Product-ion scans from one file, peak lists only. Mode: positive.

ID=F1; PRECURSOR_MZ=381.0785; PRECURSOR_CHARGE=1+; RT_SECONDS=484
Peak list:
202.1170;53
203.0828;62
250.2487;8
268.1798;7
269.1384;9
339.3268;14
364.2009;16
365.3831;18
366.2280;100
367.3184;16

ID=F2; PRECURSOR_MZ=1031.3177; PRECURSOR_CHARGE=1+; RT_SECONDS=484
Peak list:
463.4750;56
594.5037;30
693.4879;36
707.4769;92
786.4620;100
800.4557;50
917.5391;45
931.4922;24
958.7024;33
1012.6509;41

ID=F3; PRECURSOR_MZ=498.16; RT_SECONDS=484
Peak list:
335.1577;25
342.2880;18
369.2673;18
377.0671;27
384.3887;19
429.0741;24
437.1502;29
453.3429;18
479.2604;100
480.3093;51

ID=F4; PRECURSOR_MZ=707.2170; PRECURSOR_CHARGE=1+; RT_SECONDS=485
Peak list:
365.1434;89
366.1631;100
367.2531;30
463.3657;30
593.2552;22
664.0640;26
689.6684;25
690.4645;48
691.4177;70
692.2753;19

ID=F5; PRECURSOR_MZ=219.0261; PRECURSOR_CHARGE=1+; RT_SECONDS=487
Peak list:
130.1269;5
157.9909;3
172.0621;4
173.2246;15
174.2198;7
176.1636;5
184.2264;9
200.1496;100
201.0945;48
210.0283;4

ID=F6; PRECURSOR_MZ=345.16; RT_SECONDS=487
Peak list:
228.1021;36
244.9980;18
255.1754;37
264.2482;94
285.1565;17
301.2106;15
326.2191;56
327.2034;100
328.1876;29
336.4040;38

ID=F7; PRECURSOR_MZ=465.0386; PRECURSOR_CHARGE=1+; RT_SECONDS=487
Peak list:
285.0076;22
302.2041;11
303.2511;19
305.2792;28
405.1595;29
418.8702;16
446.2194;86
447.1873;100
448.3632;16
455.4157;17

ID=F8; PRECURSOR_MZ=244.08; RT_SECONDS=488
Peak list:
129.1713;10
155.0696;6
184.0484;7
185.1740;13
199.2472;11
200.1555;49
209.1700;15
225.1194;27
226.1592;100
227.1575;45

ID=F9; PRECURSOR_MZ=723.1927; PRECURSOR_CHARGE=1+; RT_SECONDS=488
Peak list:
382.1704;31
383.2289;19
527.2919;23
577.4330;21
611.5345;18
680.2614;19
681.3267;18
706.2626;90
707.3583;100
708.3123;38

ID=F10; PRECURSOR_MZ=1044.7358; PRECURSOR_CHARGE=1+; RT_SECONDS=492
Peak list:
391.3734;18
463.3961;39
594.4342;30
693.4913;17
707.4360;99
728.6405;20
800.4294;100
814.5247;19
931.6060;62
972.6707;22

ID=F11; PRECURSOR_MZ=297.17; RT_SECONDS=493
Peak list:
208.2324;29
226.1366;28
237.2155;21
252.1689;77
253.2417;23
266.2256;22
278.1673;100
279.2215;78
280.1594;30
287.2986;20

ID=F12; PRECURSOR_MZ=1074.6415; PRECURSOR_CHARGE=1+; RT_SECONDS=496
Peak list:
723.4169;35
724.4560;66
725.4494;34
830.5104;31
831.5023;100
832.5166;44
962.5890;39
963.6305;19
1003.6644;22
1047.6227;16

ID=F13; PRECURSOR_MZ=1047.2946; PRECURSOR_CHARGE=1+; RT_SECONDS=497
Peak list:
710.6129;39
724.4097;34
802.5221;39
803.4645;100
804.5065;78
934.6097;40
935.5900;39
975.5884;31
1029.6735;40
1030.6174;46

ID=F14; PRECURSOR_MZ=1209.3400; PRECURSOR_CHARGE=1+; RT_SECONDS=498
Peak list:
705.0590;100
851.1652;21
921.2875;28
1128.4856;24
1148.3602;27
1156.6852;22
1190.2988;27
1191.0521;43
1191.9707;56
1193.0012;25

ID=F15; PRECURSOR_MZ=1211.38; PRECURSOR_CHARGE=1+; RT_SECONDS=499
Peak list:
705.3258;86
706.2588;91
927.3606;46
1042.9655;39
1132.3268;34
1167.1628;41
1191.5784;61
1192.2870;62
1193.0387;100
1194.2450;48

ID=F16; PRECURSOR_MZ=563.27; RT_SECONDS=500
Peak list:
220.1579;21
406.2830;21
428.3866;28
446.0553;28
503.2430;40
544.2859;86
545.2769;93
546.1411;100
547.3583;25
553.3640;21

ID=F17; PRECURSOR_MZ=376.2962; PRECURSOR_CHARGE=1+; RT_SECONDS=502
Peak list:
118.1175;11
243.2802;12
258.2747;24
260.2096;24
315.1604;38
316.1981;12
331.3106;23
357.2333;100
358.2036;78
359.2155;33

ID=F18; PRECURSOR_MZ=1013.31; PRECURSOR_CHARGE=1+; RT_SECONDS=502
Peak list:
509.1823;28
671.2248;56
672.3635;16
689.2300;36
833.3419;67
834.3317;24
851.2665;100
852.2776;38
953.3182;72
954.3586;32

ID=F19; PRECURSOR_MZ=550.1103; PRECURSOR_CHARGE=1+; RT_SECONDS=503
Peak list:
207.1216;61
208.1101;33
387.0053;22
419.1826;23
429.2287;41
489.2336;22
505.1043;22
531.2872;100
532.3070;39
533.3374;30

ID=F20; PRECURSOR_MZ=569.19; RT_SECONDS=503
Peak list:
407.2846;25
448.3824;18
453.4638;33
508.2367;22
509.2628;38
538.5485;26
550.2087;100
551.1838;60
552.1205;34
567.6304;17

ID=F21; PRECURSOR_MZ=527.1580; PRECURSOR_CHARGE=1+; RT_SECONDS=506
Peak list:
347.2147;47
348.2268;83
349.2208;25
365.0862;51
366.1405;100
367.2568;29
468.2483;73
510.1997;46
511.2751;31
512.2715;78

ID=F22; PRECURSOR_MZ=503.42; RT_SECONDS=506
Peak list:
371.2286;31
374.1620;20
386.1925;20
387.3668;23
389.3073;21
406.2633;37
458.3311;17
484.3122;100
485.2678;88
486.2810;47

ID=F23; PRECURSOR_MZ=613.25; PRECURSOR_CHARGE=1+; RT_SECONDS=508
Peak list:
421.1473;44
480.1822;25
481.2484;28
484.3226;36
497.2097;27
568.5282;33
582.3208;33
594.3652;100
595.2978;85
596.3353;38

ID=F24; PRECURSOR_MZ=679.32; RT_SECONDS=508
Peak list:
507.2466;31
507.9939;23
588.2313;34
597.1270;22
619.0796;36
634.1976;24
660.2023;100
661.2253;52
662.2792;28
669.1326;24

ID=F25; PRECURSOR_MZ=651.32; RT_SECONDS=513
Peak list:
406.1892;32
503.3918;27
504.2595;28
521.3160;24
531.2533;28
535.4237;33
607.1570;32
632.2880;100
633.3197;88
634.2809;64

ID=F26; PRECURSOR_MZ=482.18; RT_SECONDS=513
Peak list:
319.3421;38
421.3459;19
423.1541;18
424.4221;15
437.2109;38
438.2073;33
463.2419;100
464.2410;85
465.1663;35
472.0421;15

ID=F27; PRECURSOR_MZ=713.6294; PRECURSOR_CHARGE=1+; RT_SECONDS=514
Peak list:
527.1559;84
534.5544;34
535.2200;94
536.1844;36
553.2213;58
595.2434;33
654.2540;76
696.3073;100
697.2954;96
698.3337;51

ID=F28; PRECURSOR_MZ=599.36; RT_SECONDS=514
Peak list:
407.2847;36
469.2239;29
485.2593;31
554.3705;37
555.1398;29
568.4268;26
580.2816;100
581.2118;92
582.2102;54
589.5999;28

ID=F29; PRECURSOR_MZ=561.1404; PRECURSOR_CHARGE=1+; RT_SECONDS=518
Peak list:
219.1764;37
440.1648;28
441.2564;36
500.1307;36
502.2204;35
516.3296;49
517.3091;39
542.1481;79
543.2392;100
544.1685;86

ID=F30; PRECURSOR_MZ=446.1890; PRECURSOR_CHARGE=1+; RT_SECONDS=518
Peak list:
328.1979;5
330.1794;15
331.3124;3
411.2424;4
429.2458;100
430.3037;22

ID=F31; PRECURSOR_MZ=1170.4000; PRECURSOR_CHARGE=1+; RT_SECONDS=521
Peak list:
813.1906;42
1003.0891;31
1022.9365;73
1023.7562;52
1111.5894;59
1127.5919;40
1148.7803;60
1151.3600;100
1152.5287;64
1153.4828;37

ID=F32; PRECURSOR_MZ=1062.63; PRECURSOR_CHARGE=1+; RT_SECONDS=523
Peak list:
710.5490;19
723.4349;29
724.4811;47
816.5131;35
817.5166;100
818.5465;27
948.6599;33
989.6775;21
1033.6671;20
1043.6366;33

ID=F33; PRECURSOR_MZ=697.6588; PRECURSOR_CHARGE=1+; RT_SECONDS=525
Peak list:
527.1982;26
569.2075;27
585.4536;20
636.2285;21
639.3417;26
654.3531;30
680.3571;100
681.3078;87
682.3271;25
683.1729;20

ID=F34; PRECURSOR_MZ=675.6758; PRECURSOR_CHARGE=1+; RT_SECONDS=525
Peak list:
335.1836;27
335.9621;43
498.2055;35
507.3957;35
509.2160;31
550.4001;22
632.3834;23
658.3264;33
659.1958;61
660.2838;100

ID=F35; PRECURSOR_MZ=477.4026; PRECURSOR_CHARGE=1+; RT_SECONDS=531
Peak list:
316.1804;12
387.1308;100
405.2094;13
406.3668;11
432.2270;14
433.3457;11
434.2958;14
446.4132;12
458.2966;50
459.2898;67

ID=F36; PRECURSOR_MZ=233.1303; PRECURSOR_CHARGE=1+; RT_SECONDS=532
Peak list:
173.0983;19
187.0797;21
188.1100;57
189.2236;17
190.1682;12
211.8190;11
215.1490;100
216.0937;25
217.1853;9
224.2184;20

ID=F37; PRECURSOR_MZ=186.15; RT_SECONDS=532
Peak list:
149.0997;3
155.1643;2
157.0922;7
158.1674;5
163.0044;2
164.8039;2
167.1238;92
168.1226;81
169.1984;100

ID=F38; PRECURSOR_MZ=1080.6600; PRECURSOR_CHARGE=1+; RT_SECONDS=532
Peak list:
698.5552;11
711.5396;12
729.4192;19
738.5087;32
739.5763;14
1044.6583;17
1045.7469;9
1061.9938;16
1062.6725;100
1063.6639;56

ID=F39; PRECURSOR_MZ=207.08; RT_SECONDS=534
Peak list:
123.0152;21
134.9088;10
147.0853;4
148.0587;4
149.1772;8
162.0993;22
177.1200;5
179.2218;6
188.1736;15
189.2203;100

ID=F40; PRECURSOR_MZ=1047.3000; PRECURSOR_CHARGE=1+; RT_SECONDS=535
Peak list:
463.3334;26
464.3592;27
707.5094;40
708.5497;80
800.4934;29
801.4916;100
802.5085;67
932.6835;45
973.7616;28
1027.6964;28

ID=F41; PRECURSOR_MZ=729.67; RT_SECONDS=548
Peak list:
226.0842;48
387.1178;59
527.3080;56
543.2155;46
549.2160;59
608.9711;60
668.6076;31
710.3632;54
711.3691;100
712.3187;71

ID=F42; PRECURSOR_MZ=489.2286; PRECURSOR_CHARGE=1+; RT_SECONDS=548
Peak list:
357.1944;20
371.2767;22
399.1688;24
403.9950;20
428.2032;20
429.2376;20
444.1333;23
470.2151;100
471.2788;68
472.2407;43

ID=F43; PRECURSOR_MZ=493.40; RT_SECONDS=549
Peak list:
305.2608;39
347.2261;33
348.3367;31
403.1933;55
421.2783;20
448.3792;23
474.2732;68
475.2400;100
476.1721;22
483.5613;24

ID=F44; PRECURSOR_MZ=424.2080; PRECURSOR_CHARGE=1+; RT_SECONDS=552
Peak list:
232.1635;11
233.2161;15
250.1493;38
251.2053;63
252.2372;7
372.2039;9
391.2556;7
407.2426;45
408.2097;100
409.2174;16

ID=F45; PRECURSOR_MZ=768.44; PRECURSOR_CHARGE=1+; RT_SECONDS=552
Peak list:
283.1140;22
445.2020;34
576.6066;21
707.0132;28
708.1516;28
723.1621;26
749.2783;100
750.3053;85
751.1332;43
758.4288;23

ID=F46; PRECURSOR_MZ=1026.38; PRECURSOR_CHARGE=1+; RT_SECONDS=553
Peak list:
686.4951;26
687.4695;50
758.0893;20
894.4624;23
913.6089;32
981.5017;27
1006.4210;55
1007.3224;82
1008.4083;100
1009.4662;46

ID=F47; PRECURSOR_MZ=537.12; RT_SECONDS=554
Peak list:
416.0433;19
417.2736;14
422.2794;15
477.1679;13
481.4235;28
492.2853;17
518.1609;47
519.2769;34
520.2095;16
535.5668;100

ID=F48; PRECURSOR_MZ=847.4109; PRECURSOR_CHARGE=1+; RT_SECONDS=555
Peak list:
325.1348;13
719.3488;14
733.3937;14
787.2089;21
803.0183;16
811.2694;14
812.2911;14
829.2712;100
830.2803;69
831.1962;29

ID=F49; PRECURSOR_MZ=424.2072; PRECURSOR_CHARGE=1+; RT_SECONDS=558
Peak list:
176.1933;3
232.1969;22
233.2551;3
250.2155;93
371.1940;10
389.2246;4
390.2533;7
406.2194;33
407.1867;100
408.2559;3

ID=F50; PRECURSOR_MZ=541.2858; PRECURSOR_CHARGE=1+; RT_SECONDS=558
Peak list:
412.2880;25
420.1894;28
427.3070;29
444.2494;24
480.1093;26
483.3704;32
522.2526;100
523.2346;95
524.2462;38
539.6568;78

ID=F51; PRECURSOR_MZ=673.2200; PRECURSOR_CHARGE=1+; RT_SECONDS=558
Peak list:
347.2988;31
348.3870;27
451.1666;44
509.1128;25
510.2431;100
511.2560;32
552.1597;47
654.2483;97
655.1905;67
656.2305;28

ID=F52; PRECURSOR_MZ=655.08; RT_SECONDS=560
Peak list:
509.2226;26
539.3358;34
540.2965;28
594.1049;37
595.2349;33
596.3459;29
611.2518;38
636.2288;100
637.2644;99
638.1655;59

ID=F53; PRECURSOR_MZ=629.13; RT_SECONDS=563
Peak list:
467.2051;58
509.1539;55
513.2677;37
547.5938;28
569.1545;100
570.2164;40
584.2174;28
610.1959;91
611.2786;100
612.2077;68

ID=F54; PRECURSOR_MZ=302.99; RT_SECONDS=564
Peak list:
167.0869;29
205.0763;52
235.1569;17
245.2126;17
256.0183;25
257.0993;41
284.1360;61
285.1539;100
286.0818;20
287.2235;20

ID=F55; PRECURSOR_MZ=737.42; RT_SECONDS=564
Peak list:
233.1675;38
527.3774;45
617.2319;27
676.1378;42
691.2258;41
692.5658;30
694.0638;29
718.2389;60
719.3007;91
720.3488;100

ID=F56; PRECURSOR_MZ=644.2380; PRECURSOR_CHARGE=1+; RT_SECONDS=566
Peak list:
522.9811;22
528.3621;28
583.2661;27
585.2175;30
597.2212;22
599.2193;29
600.2035;26
625.1798;100
626.2116;76
627.2422;38

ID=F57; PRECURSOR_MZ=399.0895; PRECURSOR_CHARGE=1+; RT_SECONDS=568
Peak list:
250.1605;42
287.3325;48
296.2380;25
299.3237;30
309.3793;52
310.7051;31
336.2630;40
380.3758;100
381.3826;89
382.2690;51

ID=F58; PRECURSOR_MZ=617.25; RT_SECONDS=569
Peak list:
469.2889;17
554.5222;21
557.1924;45
558.3111;22
570.5132;21
572.4243;16
573.4247;21
598.4259;88
599.4074;100
600.4077;39

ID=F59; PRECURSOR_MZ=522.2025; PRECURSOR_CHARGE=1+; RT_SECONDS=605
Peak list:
162.1411;22
180.2087;100
365.1519;25
366.1817;6
401.0151;6
402.2316;4
503.5186;6
504.4194;9
505.3940;5
520.6432;24

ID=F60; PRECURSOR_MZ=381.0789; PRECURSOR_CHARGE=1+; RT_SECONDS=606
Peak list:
201.0739;42
202.1445;100
219.2786;7
244.2497;5
260.1583;5
290.2384;5
296.1599;7
362.1668;8
363.2147;27
364.3510;16

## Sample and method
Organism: Bacillus
MS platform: LTQ FT
Method: nanoDESI LTQ FT
Material: bacterial colony
Dataset: MS/MS networking guided analysis of molecule and gene cluster families - Figure 1
